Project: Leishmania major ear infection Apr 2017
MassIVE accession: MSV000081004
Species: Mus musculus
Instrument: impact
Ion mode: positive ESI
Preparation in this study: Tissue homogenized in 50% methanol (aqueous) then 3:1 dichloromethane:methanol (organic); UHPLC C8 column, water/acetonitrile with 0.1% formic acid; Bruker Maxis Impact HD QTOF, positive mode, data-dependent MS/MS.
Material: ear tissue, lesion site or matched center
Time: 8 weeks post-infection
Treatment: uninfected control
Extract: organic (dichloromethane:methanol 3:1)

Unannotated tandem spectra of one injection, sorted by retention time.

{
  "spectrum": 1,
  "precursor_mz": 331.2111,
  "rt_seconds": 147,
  "productMz": [331.211, 329.191, 93.053, 184.963, 81.076, 137.069, 121.044, 218.988, 85.034, 172.948, 149.019, 139.084, 194.941, 146.079, 231.089, 119.081, 147.090, 311.087, 234.942, 146.096, 182.997, 271.729, 151.193, 273.088, 86.109, 152.016, 159.058, 287.135, 142.976, 201.047, 218.071, 306.893, 139.117, 195.039, 98.010, 124.095],
  "rel": [100, 21, 12, 12, 11, 9, 8, 8, 8, 7, 7, 7, 6, 6, 6, 6, 6, 6, 5, 5, 5, 5, 5, 5, 5, 5, 5, 5, 5, 5, 5, 5, 5, 5, 4, 4]
}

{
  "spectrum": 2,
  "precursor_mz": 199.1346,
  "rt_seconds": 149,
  "productMz": [174.979, 176.986, 158.975, 199.137, 194.990, 156.979, 153.073, 171.130, 187.001, 79.061, 95.053, 99.055, 105.021, 130.086, 157.025, 90.933, 119.094, 105.077, 107.000, 115.062, 171.024, 110.066, 115.987, 111.027, 115.960, 189.029, 128.151, 195.987, 102.957, 121.099, 185.025, 94.080, 127.081, 136.125, 158.954, 175.030],
  "rel": [100, 91, 42, 39, 29, 23, 18, 17, 17, 17, 17, 16, 16, 16, 15, 14, 14, 14, 14, 13, 13, 13, 13, 12, 12, 12, 11, 11, 11, 10, 10, 10, 10, 10, 10, 10]
}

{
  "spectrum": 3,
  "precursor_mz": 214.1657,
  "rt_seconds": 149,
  "productMz": [84.966, 79.029, 92.057, 102.976, 212.040, 156.017, 93.044, 108.051, 144.002, 130.049, 77.012, 80.028, 161.072, 173.142, 129.053, 200.072, 131.066, 93.064, 152.996, 117.041, 141.000, 117.078, 139.079, 75.033, 86.105, 170.958, 179.063, 86.047, 160.070, 195.955, 106.066, 134.073, 163.034, 198.019, 111.122, 121.034],
  "rel": [100, 61, 39, 22, 21, 20, 18, 18, 16, 14, 13, 12, 12, 10, 10, 10, 9, 9, 9, 8, 8, 8, 8, 8, 8, 8, 8, 7, 7, 7, 7, 7, 7, 7, 7, 7]
}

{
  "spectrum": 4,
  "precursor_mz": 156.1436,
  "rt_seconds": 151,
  "productMz": [95.017, 86.011, 151.077, 77.006, 104.021, 152.991, 115.972, 110.080, 103.014, 109.018, 126.010, 105.025, 107.008, 125.008, 84.023, 133.037, 97.002, 91.060, 83.091, 141.021, 111.097, 85.076, 94.990, 113.019, 114.989, 138.965, 143.089, 152.934, 82.038, 136.996, 132.952, 100.979, 110.966, 130.070],
  "rel": [100, 62, 45, 42, 26, 22, 22, 19, 18, 18, 18, 16, 16, 14, 13, 13, 12, 12, 11, 11, 11, 10, 10, 10, 10, 10, 10, 10, 9, 9, 9, 8, 8, 8]
}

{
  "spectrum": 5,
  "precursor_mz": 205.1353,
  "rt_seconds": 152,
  "productMz": [205.135, 178.124, 84.967, 150.979, 144.056, 117.963, 161.091, 88.999, 95.018, 108.020, 121.011, 91.062, 93.027, 107.092, 116.992, 174.052, 82.072, 93.077, 146.071, 103.063, 116.962, 120.958, 132.044, 162.993, 167.092, 202.038, 94.967, 96.088, 136.985, 145.965, 196.133, 94.058, 181.050, 181.072, 175.033, 82.988],
  "rel": [100, 39, 26, 12, 8, 7, 6, 6, 5, 5, 5, 5, 5, 5, 5, 5, 5, 5, 5, 5, 4, 4, 4, 4, 4, 4, 4, 4, 4, 4, 4, 4, 4, 4, 4, 3]
}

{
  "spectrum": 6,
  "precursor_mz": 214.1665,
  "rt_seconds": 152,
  "productMz": [79.028, 84.967, 137.102, 95.021, 123.085, 117.075, 75.034, 134.997, 77.012, 103.062, 108.051, 99.067, 91.029, 97.043, 85.036, 157.017, 203.939, 133.105, 168.976, 169.956, 101.024, 161.072, 175.037, 93.081, 99.055, 163.095, 172.054, 173.137, 74.982, 77.029, 165.008, 199.984, 102.976, 80.023, 111.089, 140.966],
  "rel": [100, 50, 29, 28, 26, 24, 24, 21, 20, 19, 19, 18, 17, 17, 16, 16, 16, 16, 15, 15, 15, 15, 15, 14, 14, 14, 14, 14, 13, 13, 13, 13, 12, 12, 12, 11]
}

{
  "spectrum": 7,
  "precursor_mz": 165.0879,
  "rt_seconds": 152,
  "productMz": [84.968, 95.018, 142.989, 103.012, 142.079, 102.981, 134.113, 85.975, 120.037, 93.029, 94.074, 97.018, 141.013, 152.957, 77.007, 86.011, 107.008, 122.979, 155.012, 139.011, 97.994, 116.008, 146.110, 154.946, 97.072, 121.089, 117.947, 74.978, 115.059, 124.096, 130.979, 85.950, 129.030, 139.122, 99.952, 120.088],
  "rel": [100, 41, 24, 21, 20, 19, 13, 12, 12, 12, 11, 11, 11, 11, 11, 11, 11, 11, 11, 10, 10, 10, 10, 10, 9, 8, 8, 8, 8, 7, 7, 7, 7, 7, 7, 7]
}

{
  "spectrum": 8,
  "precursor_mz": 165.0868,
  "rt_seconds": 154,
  "productMz": [84.967, 102.976, 95.016, 96.015, 75.998, 79.036, 77.005, 99.994, 122.060, 86.014, 129.078, 132.070, 103.056, 116.974, 120.082, 105.051, 138.108, 138.998, 97.003, 103.015, 118.987, 133.069, 151.057, 77.941, 80.056, 92.956, 159.021],
  "rel": [100, 28, 21, 9, 8, 8, 7, 7, 7, 7, 7, 6, 6, 6, 6, 6, 6, 5, 5, 5, 5, 5, 5, 4, 4, 4, 3]
}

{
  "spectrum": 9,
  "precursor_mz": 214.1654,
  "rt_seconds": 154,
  "productMz": [79.029, 84.966, 77.012, 95.019, 75.033, 117.080, 123.087, 99.071, 137.103, 109.113, 81.078, 198.016, 77.050, 188.116, 106.035, 121.106, 81.027, 201.085, 146.065, 202.949, 110.975, 167.088, 212.068, 95.058, 159.084, 177.047, 84.088, 102.980, 135.836, 184.962, 195.064, 82.082, 116.006, 135.000, 153.132, 173.144],
  "rel": [100, 42, 18, 10, 9, 9, 9, 9, 8, 8, 6, 6, 6, 5, 5, 5, 5, 5, 5, 5, 5, 4, 4, 4, 4, 4, 4, 4, 4, 4, 4, 4, 4, 4, 4, 4]
}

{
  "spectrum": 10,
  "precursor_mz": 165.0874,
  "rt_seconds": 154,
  "productMz": [84.967, 102.975, 120.985, 138.994, 109.077, 125.992, 86.011, 133.011, 98.999, 104.025, 115.979, 95.057, 107.053, 150.981, 152.073, 77.046, 103.018, 159.018, 95.017, 134.981, 155.044, 121.096, 124.947, 134.064, 74.984, 123.087, 152.984, 133.067, 92.065, 110.982, 148.084, 86.964, 149.093, 93.078, 135.002, 135.972],
  "rel": [100, 32, 19, 19, 15, 14, 13, 13, 13, 13, 12, 12, 11, 11, 11, 11, 11, 10, 10, 10, 10, 10, 10, 10, 9, 9, 9, 8, 8, 8, 8, 7, 7, 6, 6, 6]
}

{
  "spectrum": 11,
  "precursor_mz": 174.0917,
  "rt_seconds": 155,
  "productMz": [95.015, 104.018, 122.026, 86.011, 119.093, 151.077, 99.010, 127.007, 140.020, 130.054, 102.940, 108.023, 103.013, 115.944, 120.990, 159.002, 142.069, 116.038, 133.025, 83.056, 133.104, 167.870, 92.909, 169.958, 109.028, 130.022, 132.967, 140.961, 100.984, 118.989, 145.076, 83.091, 105.038, 120.968, 141.009, 156.961],
  "rel": [100, 32, 29, 24, 14, 13, 12, 10, 10, 9, 9, 9, 9, 9, 9, 9, 8, 8, 8, 8, 8, 7, 7, 7, 7, 7, 7, 7, 7, 7, 7, 6, 6, 6, 6, 6]
}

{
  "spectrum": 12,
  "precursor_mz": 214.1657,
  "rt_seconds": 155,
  "productMz": [79.028, 84.967, 75.033, 77.012, 191.151, 77.053, 80.029, 95.023, 117.082, 93.041, 99.069, 115.065, 97.038, 162.971, 147.080, 129.036, 174.984, 81.078, 132.096, 176.991, 151.080, 156.065, 202.972, 214.170, 108.056, 194.907, 183.005, 193.946, 82.009, 209.067, 138.066, 154.904, 168.939, 199.030, 81.026, 96.024],
  "rel": [100, 35, 25, 13, 12, 11, 8, 8, 8, 7, 7, 6, 5, 5, 4, 4, 4, 4, 4, 4, 4, 4, 4, 4, 4, 4, 4, 4, 4, 4, 3, 3, 3, 3, 3, 3]
}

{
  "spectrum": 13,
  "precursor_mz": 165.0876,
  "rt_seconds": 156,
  "productMz": [84.966, 95.015, 120.990, 93.019, 79.057, 130.049, 81.073, 124.979, 145.108, 148.988, 94.971, 163.032, 117.059, 83.067, 97.974, 108.965, 126.975, 85.953, 115.028, 81.943, 105.075, 106.073, 151.075, 129.070, 110.089, 125.100, 138.999, 124.087, 148.095],
  "rel": [100, 35, 26, 11, 10, 10, 10, 8, 8, 8, 8, 8, 7, 7, 7, 7, 7, 7, 7, 6, 6, 6, 6, 6, 5, 5, 5, 4, 4]
}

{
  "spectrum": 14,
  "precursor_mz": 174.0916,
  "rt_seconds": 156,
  "productMz": [95.016, 86.011, 151.077, 116.973, 142.068, 77.011, 152.996, 81.001, 145.097, 168.987, 145.083, 97.014, 133.072, 104.017, 123.046, 170.977, 100.979, 132.006, 159.018, 82.073, 128.018, 100.084, 119.091, 127.938, 84.017, 96.090, 106.028, 158.086, 85.051, 137.004, 142.045, 79.028, 97.999, 98.104, 103.966, 112.982],
  "rel": [100, 27, 24, 14, 13, 12, 10, 8, 8, 8, 7, 7, 7, 7, 7, 7, 6, 6, 6, 6, 6, 6, 6, 6, 5, 5, 5, 5, 5, 5, 5, 5, 5, 5, 5, 5]
}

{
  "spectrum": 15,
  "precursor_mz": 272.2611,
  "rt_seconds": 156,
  "productMz": [254.252, 236.239, 81.078, 224.240, 79.061, 93.075, 83.091, 105.048, 96.087, 88.082, 95.093, 237.238, 107.092, 255.252, 82.068, 80.061, 135.121, 234.227, 105.076, 225.238, 106.093, 109.108, 91.060, 84.967, 120.980, 225.261, 116.086, 186.074, 232.105, 95.026, 252.136, 109.035, 134.989, 157.013, 178.020, 187.996],
  "rel": [100, 23, 21, 17, 14, 12, 11, 11, 11, 10, 10, 9, 9, 7, 7, 7, 7, 7, 6, 5, 5, 5, 5, 4, 4, 4, 4, 4, 4, 3, 3, 3, 3, 3, 3, 3]
}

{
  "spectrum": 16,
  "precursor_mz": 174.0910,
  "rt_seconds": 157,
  "productMz": [95.015, 86.011, 151.078, 122.026, 77.005, 102.023, 118.991, 142.068, 79.028, 155.009, 104.015, 87.013, 91.032, 134.075, 150.977, 85.060, 100.084, 80.028, 170.986, 88.016, 103.039, 79.004, 100.984, 127.006, 128.064, 139.077, 101.089, 103.014, 117.061, 134.984, 149.001, 91.005, 97.966, 96.027, 116.971, 153.966],
  "rel": [100, 63, 29, 23, 22, 22, 21, 21, 20, 18, 16, 15, 15, 12, 12, 12, 12, 11, 11, 11, 10, 10, 10, 9, 9, 9, 9, 9, 9, 9, 9, 8, 8, 8, 8, 8]
}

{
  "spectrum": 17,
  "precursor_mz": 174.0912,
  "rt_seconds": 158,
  "productMz": [95.017, 86.012, 151.079, 116.972, 104.016, 133.068, 152.998, 159.019, 93.022, 155.009, 103.025, 79.028, 168.986, 141.963, 102.024, 119.059, 116.038, 129.075, 150.985, 105.075, 110.041, 116.076, 127.003, 123.027, 137.002, 142.070, 150.017, 75.018, 91.061, 106.046, 110.919, 114.959, 81.041, 118.999, 130.070, 133.090],
  "rel": [100, 30, 21, 15, 14, 12, 12, 10, 9, 8, 8, 8, 8, 7, 7, 7, 7, 7, 7, 7, 6, 6, 6, 6, 5, 5, 5, 5, 5, 5, 5, 5, 5, 5, 5, 5]
}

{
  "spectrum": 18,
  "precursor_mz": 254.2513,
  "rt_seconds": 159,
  "productMz": [254.253, 82.074, 81.078, 236.246, 224.240, 93.075, 79.059, 83.093, 105.051, 91.064, 95.089, 233.122, 132.975, 153.011, 223.057, 212.942, 225.232, 156.060, 156.111, 109.107, 140.018, 225.165, 229.110, 83.059, 95.015, 171.061, 123.044, 186.998, 80.055, 86.063, 230.129, 234.218, 247.100, 77.045, 120.972, 134.115],
  "rel": [100, 39, 37, 34, 26, 25, 21, 20, 16, 14, 11, 9, 8, 8, 8, 8, 8, 7, 7, 7, 7, 7, 7, 7, 7, 7, 7, 7, 6, 6, 6, 6, 6, 6, 6, 6]
}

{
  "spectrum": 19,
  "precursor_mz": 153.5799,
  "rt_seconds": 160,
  "productMz": [95.016, 86.011, 104.021, 151.079, 77.004, 84.966, 134.983, 81.079, 84.087, 96.087, 106.026, 80.028, 83.057, 96.012, 93.025, 116.973, 100.943, 123.053, 138.972, 109.030, 110.059, 115.012, 129.051, 140.994, 141.010, 77.999, 105.050, 95.087, 125.112, 102.033, 112.036, 124.054, 124.978, 139.058, 97.998],
  "rel": [100, 44, 25, 18, 16, 16, 12, 11, 9, 9, 8, 7, 7, 7, 6, 6, 6, 6, 6, 5, 5, 5, 5, 5, 5, 5, 5, 5, 5, 5, 5, 5, 5, 5, 5]
}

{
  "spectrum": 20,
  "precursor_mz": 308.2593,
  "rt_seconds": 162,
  "productMz": [108.051, 92.057, 156.082, 308.255, 156.019, 156.961, 237.108, 93.058, 211.067, 97.071, 86.033, 126.048, 306.282, 245.103, 124.013, 139.105, 265.164, 108.031, 98.987, 120.060, 212.931, 82.032, 124.055, 133.956, 154.067, 302.058, 84.051, 107.089, 112.026, 230.032, 274.925, 125.006, 156.892, 230.937, 81.052, 110.082],
  "rel": [100, 87, 57, 31, 23, 18, 17, 14, 13, 13, 12, 12, 12, 11, 11, 11, 11, 10, 10, 10, 10, 9, 9, 9, 9, 9, 9, 9, 9, 9, 9, 8, 8, 8, 8, 8]
}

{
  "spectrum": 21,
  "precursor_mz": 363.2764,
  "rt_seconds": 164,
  "productMz": [171.019, 137.013, 155.024, 153.007, 157.005, 363.278, 172.016, 310.913, 156.026, 295.889, 84.963, 218.901, 135.007, 93.045, 97.070, 140.028, 147.056, 157.053, 136.924, 248.904, 81.076, 120.986, 251.088, 361.214, 134.062, 75.034, 128.071, 135.052, 152.061, 214.054, 122.067, 145.104, 245.109, 247.097, 119.091, 132.934],
  "rel": [100, 73, 55, 54, 40, 20, 20, 16, 16, 16, 12, 11, 10, 10, 10, 10, 10, 10, 9, 9, 9, 9, 9, 8, 8, 8, 8, 8, 8, 8, 7, 7, 7, 7, 7, 7]
}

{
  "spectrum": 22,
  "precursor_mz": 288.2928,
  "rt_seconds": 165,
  "productMz": [270.283, 240.272, 81.077, 268.267, 95.093, 288.291, 83.092, 252.271, 79.063, 238.255, 269.270, 271.286, 250.256, 82.073, 241.277, 93.078, 226.257, 97.107, 96.093, 109.109, 105.051, 251.260, 91.063, 95.057, 80.064, 239.260, 94.074, 77.048, 84.084, 123.123, 253.276, 184.080, 108.087, 272.291, 85.108, 184.208],
  "rel": [100, 80, 68, 45, 30, 25, 24, 24, 22, 20, 19, 16, 15, 13, 13, 11, 9, 9, 9, 9, 7, 7, 7, 6, 6, 6, 5, 4, 4, 4, 4, 3, 3, 3, 3, 3]
}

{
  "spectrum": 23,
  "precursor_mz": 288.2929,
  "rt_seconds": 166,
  "productMz": [270.282, 268.266, 81.077, 240.273, 269.269, 79.062, 288.291, 95.092, 82.072, 252.272, 238.257, 83.093, 109.108, 250.257, 226.255, 271.285, 96.088, 239.259, 107.092, 93.077, 91.060, 94.072, 108.091, 77.046, 80.055, 85.106, 241.272, 251.262, 269.223, 112.996, 253.258, 141.010, 154.969, 165.948, 84.092, 105.053],
  "rel": [100, 86, 67, 57, 49, 34, 31, 30, 30, 23, 21, 18, 16, 14, 13, 13, 13, 10, 10, 10, 9, 8, 7, 6, 6, 6, 6, 6, 6, 5, 5, 4, 4, 4, 4, 4]
}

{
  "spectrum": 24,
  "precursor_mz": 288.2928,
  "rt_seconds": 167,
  "productMz": [268.266, 270.283, 81.077, 95.092, 240.275, 250.257, 269.267, 82.072, 79.061, 271.286, 288.291, 83.094, 94.072, 83.057, 239.261, 251.259, 238.257, 91.059, 80.057, 105.052, 96.089, 93.079, 252.269, 95.059, 97.107, 83.072, 107.035, 97.033, 133.985, 96.064, 110.035, 208.201, 98.988, 178.950, 219.910, 152.067],
  "rel": [100, 91, 66, 63, 61, 52, 49, 48, 34, 29, 23, 18, 16, 14, 14, 14, 13, 13, 12, 12, 12, 11, 11, 11, 11, 9, 8, 7, 7, 7, 7, 7, 6, 6, 6, 6]
}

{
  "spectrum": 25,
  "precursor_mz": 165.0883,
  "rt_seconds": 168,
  "productMz": [84.967, 102.975, 95.015, 142.070, 119.074, 117.059, 129.065, 155.047, 140.059, 120.987, 140.962, 144.982, 122.104, 151.030, 77.005, 154.975, 101.035, 120.077, 135.098, 114.044, 124.094, 81.021, 151.078, 93.049, 138.026, 144.002, 91.062, 105.075, 118.971, 146.925],
  "rel": [100, 26, 25, 20, 14, 12, 12, 12, 11, 11, 11, 10, 10, 9, 9, 9, 9, 9, 9, 8, 8, 8, 8, 8, 8, 6, 6, 6, 6, 6]
}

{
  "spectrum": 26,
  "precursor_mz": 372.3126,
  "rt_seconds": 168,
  "productMz": [85.036, 372.312, 268.263, 195.963, 313.244, 129.077, 86.103, 133.096, 216.979, 198.976, 139.057, 98.992, 153.053, 184.079, 109.029, 136.939, 259.060, 121.053, 81.077, 86.039, 106.077, 249.137, 172.128, 190.963, 336.068, 287.161, 304.036, 95.093, 370.193, 84.053, 109.105, 213.921, 102.976, 176.092, 289.154, 112.096],
  "rel": [100, 30, 12, 11, 11, 11, 10, 9, 9, 8, 7, 7, 6, 6, 5, 5, 5, 5, 5, 5, 5, 5, 5, 5, 5, 4, 4, 4, 4, 4, 4, 4, 4, 4, 4, 4]
}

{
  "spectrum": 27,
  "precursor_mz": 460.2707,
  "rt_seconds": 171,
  "productMz": [119.092, 107.092, 135.086, 91.060, 120.096, 117.075, 119.068, 133.071, 415.213, 85.035, 136.090, 154.946, 105.078, 108.095, 281.139, 460.269, 83.058, 99.046, 129.057],
  "rel": [100, 45, 24, 9, 7, 7, 6, 5, 5, 5, 4, 4, 4, 4, 3, 2, 2, 2, 2]
}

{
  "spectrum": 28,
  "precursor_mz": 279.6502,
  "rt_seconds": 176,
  "productMz": [104.114, 86.103, 154.947, 190.966, 136.937, 184.077, 172.956, 125.005, 112.998, 216.980, 198.972, 180.962, 81.077, 149.018, 162.953, 118.927, 210.973, 79.063, 228.982, 98.989, 131.008, 166.068, 120.939, 133.071, 139.037, 147.003, 83.057, 153.938, 234.989, 208.975, 192.964, 105.117, 213.927, 95.055, 97.976, 158.938],
  "rel": [100, 80, 77, 75, 73, 67, 66, 48, 33, 29, 26, 23, 17, 17, 16, 16, 13, 12, 12, 12, 11, 7, 7, 7, 7, 7, 6, 6, 6, 6, 6, 5, 5, 5, 5, 5]
}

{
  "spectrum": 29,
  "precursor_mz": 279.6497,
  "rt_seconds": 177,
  "productMz": [104.113, 190.966, 184.077, 86.103, 136.936, 172.956, 154.947, 180.961, 216.980, 81.077, 198.971, 125.005, 118.926, 98.992, 112.997, 131.008, 149.018, 210.970, 133.068, 185.080, 97.976, 93.076, 166.068, 217.992, 210.925, 91.061, 110.989, 95.092, 174.954, 167.049, 244.027, 87.109, 163.964, 234.999, 240.102, 172.920],
  "rel": [100, 80, 77, 76, 74, 73, 67, 41, 41, 38, 34, 32, 30, 27, 24, 20, 19, 16, 11, 11, 11, 10, 10, 10, 10, 9, 8, 8, 8, 7, 7, 7, 6, 6, 6, 6]
}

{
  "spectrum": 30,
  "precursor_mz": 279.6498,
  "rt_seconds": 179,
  "productMz": [172.957, 104.113, 154.947, 136.936, 184.077, 190.966, 125.005, 216.981, 86.103, 118.927, 95.095, 198.973, 81.078, 210.973, 180.961, 113.001, 174.990, 240.106, 131.003, 133.072, 173.932, 186.946, 244.029, 98.990, 167.025, 228.978, 174.906, 103.969, 158.972, 201.005, 87.101, 141.072, 164.022, 167.046, 176.965, 202.971],
  "rel": [100, 95, 94, 93, 90, 71, 65, 62, 53, 39, 30, 27, 26, 24, 23, 21, 16, 16, 15, 14, 14, 13, 13, 12, 12, 12, 12, 11, 11, 11, 10, 10, 10, 9, 9, 9]
}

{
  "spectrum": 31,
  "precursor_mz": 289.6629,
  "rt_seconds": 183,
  "productMz": [172.957, 136.938, 86.104, 184.078, 190.965, 125.005, 104.114, 154.946, 198.973, 216.985, 180.961, 131.005, 112.998, 228.980, 240.100, 172.921, 210.973, 173.927, 140.988, 118.927, 201.933, 210.935, 83.093, 149.017, 187.940, 188.932, 231.928, 185.085, 213.944, 201.007, 199.945, 200.024, 224.001, 194.994, 116.998, 150.993],
  "rel": [100, 91, 90, 79, 78, 71, 70, 60, 51, 41, 41, 37, 31, 30, 29, 27, 27, 26, 24, 23, 23, 23, 23, 23, 22, 21, 19, 18, 18, 17, 17, 16, 16, 15, 15, 15]
}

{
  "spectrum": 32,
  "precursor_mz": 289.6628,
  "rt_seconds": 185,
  "productMz": [184.077, 86.104, 104.114, 136.936, 190.966, 216.984, 172.956, 199.942, 125.005, 174.991, 180.963, 154.945, 228.985, 240.104, 131.006, 118.927, 208.939, 162.951, 256.026, 139.013, 151.081, 231.959, 81.077, 140.996, 181.025, 240.030, 102.097, 103.989, 150.043, 231.926, 98.982, 208.015, 235.002, 244.144, 113.991, 163.986],
  "rel": [100, 83, 77, 68, 66, 62, 60, 41, 38, 36, 35, 29, 29, 22, 20, 20, 19, 17, 17, 16, 15, 15, 15, 13, 13, 13, 12, 11, 11, 11, 11, 11, 10, 10, 10, 10]
}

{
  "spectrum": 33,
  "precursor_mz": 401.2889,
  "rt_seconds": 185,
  "productMz": [401.289, 85.036, 86.104, 104.113, 133.071, 341.273, 86.038, 143.031, 340.359, 134.071, 228.142, 368.942, 343.236, 157.101, 168.987, 91.060, 112.088, 147.882, 154.945, 184.065, 190.968, 290.060, 399.238, 88.083, 220.977, 125.012, 210.016, 84.088, 112.994, 163.020, 180.949, 95.025, 105.049, 178.164, 184.045, 239.165],
  "rel": [100, 12, 3, 2, 2, 2, 2, 2, 2, 1, 1, 1, 1, 1, 1, 1, 1, 1, 1, 1, 1, 1, 1, 1, 1, 1, 1, 1, 1, 1, 1, 1, 1, 1, 1, 1]
}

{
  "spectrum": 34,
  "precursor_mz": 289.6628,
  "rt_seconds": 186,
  "productMz": [86.103, 184.077, 104.112, 154.945, 172.956, 125.007, 190.965, 91.061, 136.938, 81.077, 216.982, 231.933, 98.991, 118.928, 228.984, 185.079, 258.022, 206.939, 162.952, 255.994, 83.093, 149.018, 198.977, 211.936, 216.959, 131.011, 102.098, 251.967, 271.977, 256.031, 199.978, 77.051, 88.973, 180.954, 190.925, 140.990],
  "rel": [100, 93, 85, 63, 58, 51, 43, 41, 40, 34, 31, 31, 27, 21, 21, 21, 20, 19, 19, 18, 17, 17, 17, 17, 17, 17, 16, 16, 16, 15, 15, 15, 15, 15, 15, 14]
}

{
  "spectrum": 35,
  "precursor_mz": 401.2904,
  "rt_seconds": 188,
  "productMz": [401.288, 85.037, 172.958, 154.943, 133.070, 136.936, 139.057, 105.074, 163.023, 190.965, 86.038, 353.229, 93.042, 121.046, 246.017, 184.080, 123.115, 113.997, 131.090, 393.253, 85.107, 102.932, 155.095, 211.066, 273.889, 295.938, 326.169, 110.984, 197.981, 313.213, 349.855, 93.074, 176.974, 180.993, 379.239, 247.084],
  "rel": [100, 28, 16, 8, 7, 7, 6, 5, 5, 4, 4, 4, 4, 4, 4, 4, 3, 3, 3, 3, 3, 3, 3, 3, 3, 3, 3, 3, 3, 3, 3, 3, 3, 3, 3, 3]
}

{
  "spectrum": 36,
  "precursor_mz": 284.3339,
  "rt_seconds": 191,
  "productMz": [284.335, 172.958, 136.937, 190.967, 184.076, 268.275, 154.945, 133.985, 125.007, 192.963, 228.975, 104.112, 118.933, 86.101, 84.965, 180.977, 121.102, 109.072, 82.073, 118.987, 134.043, 198.969, 229.084, 116.977, 122.915, 138.943, 150.979, 248.273, 146.935, 158.022, 174.919, 190.942, 196.023, 199.938, 210.971, 219.207],
  "rel": [100, 28, 25, 19, 13, 13, 10, 10, 8, 8, 8, 7, 7, 7, 7, 6, 5, 5, 5, 5, 4, 4, 4, 4, 4, 4, 4, 4, 4, 4, 4, 4, 4, 4, 4, 4]
}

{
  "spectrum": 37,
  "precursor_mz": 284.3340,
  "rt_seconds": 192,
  "productMz": [284.333, 172.955, 154.948, 190.965, 268.266, 136.937, 118.929, 181.049, 198.971, 104.115, 138.965, 241.022, 210.972, 118.085, 99.958, 91.062, 85.106, 89.068, 161.014, 234.232, 145.008, 203.085, 205.021, 251.080, 264.910, 149.022, 175.979, 190.058, 192.917, 234.957, 84.967, 153.006, 95.092, 212.996, 268.951, 140.916],
  "rel": [100, 38, 34, 31, 17, 16, 16, 15, 15, 13, 10, 9, 9, 8, 8, 8, 8, 8, 7, 7, 7, 7, 7, 7, 7, 6, 6, 6, 6, 6, 6, 6, 6, 6, 6, 6]
}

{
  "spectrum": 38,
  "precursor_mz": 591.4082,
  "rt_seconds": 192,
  "productMz": [591.408, 184.078, 125.005, 86.104, 104.113, 85.108, 164.883, 495.226, 129.062, 373.192, 189.047, 154.947, 524.983, 227.015, 99.050, 407.933, 161.068, 208.174, 228.951, 584.744, 119.095, 147.119, 198.979, 475.219, 298.899, 481.839, 216.981, 347.171, 357.240, 460.238, 118.040, 235.176, 388.844, 483.986, 493.151, 143.017],
  "rel": [100, 20, 10, 9, 3, 2, 2, 2, 2, 1, 1, 1, 1, 1, 1, 1, 1, 1, 1, 1, 1, 1, 1, 1, 1, 1, 1, 1, 1, 1, 1, 1, 1, 1, 1, 1]
}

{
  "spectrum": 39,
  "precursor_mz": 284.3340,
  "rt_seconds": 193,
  "productMz": [284.334, 136.936, 190.969, 154.945, 172.958, 79.062, 86.106, 158.938, 208.978, 213.965, 246.931, 239.251, 238.266, 118.928, 256.951, 87.109, 174.987, 184.072, 211.066, 152.060, 203.871, 189.046, 84.086, 195.036, 113.972, 186.034, 248.247, 268.264, 199.978, 206.940, 120.928, 180.946, 239.025, 123.118, 140.002, 154.911],
  "rel": [100, 52, 40, 32, 25, 23, 22, 20, 17, 17, 14, 13, 12, 11, 11, 11, 10, 10, 10, 10, 10, 10, 9, 9, 9, 9, 9, 9, 9, 9, 8, 8, 8, 8, 8, 8]
}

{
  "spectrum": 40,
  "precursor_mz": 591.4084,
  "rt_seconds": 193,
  "productMz": [591.408, 184.078, 86.103, 125.005, 172.954, 104.110, 173.014, 118.924, 197.988, 339.319, 524.365, 83.092, 228.979, 333.912, 496.351, 441.303, 313.038, 81.041, 124.947, 363.045, 466.246, 109.036, 261.148, 251.146, 348.714, 134.077, 161.960, 239.024, 312.369, 90.069, 267.001, 401.058, 416.269, 120.939, 215.982, 227.094],
  "rel": [100, 21, 9, 4, 2, 2, 2, 2, 2, 2, 2, 2, 2, 2, 2, 2, 2, 2, 2, 2, 2, 2, 2, 2, 2, 1, 1, 1, 1, 1, 1, 1, 1, 1, 1, 1]
}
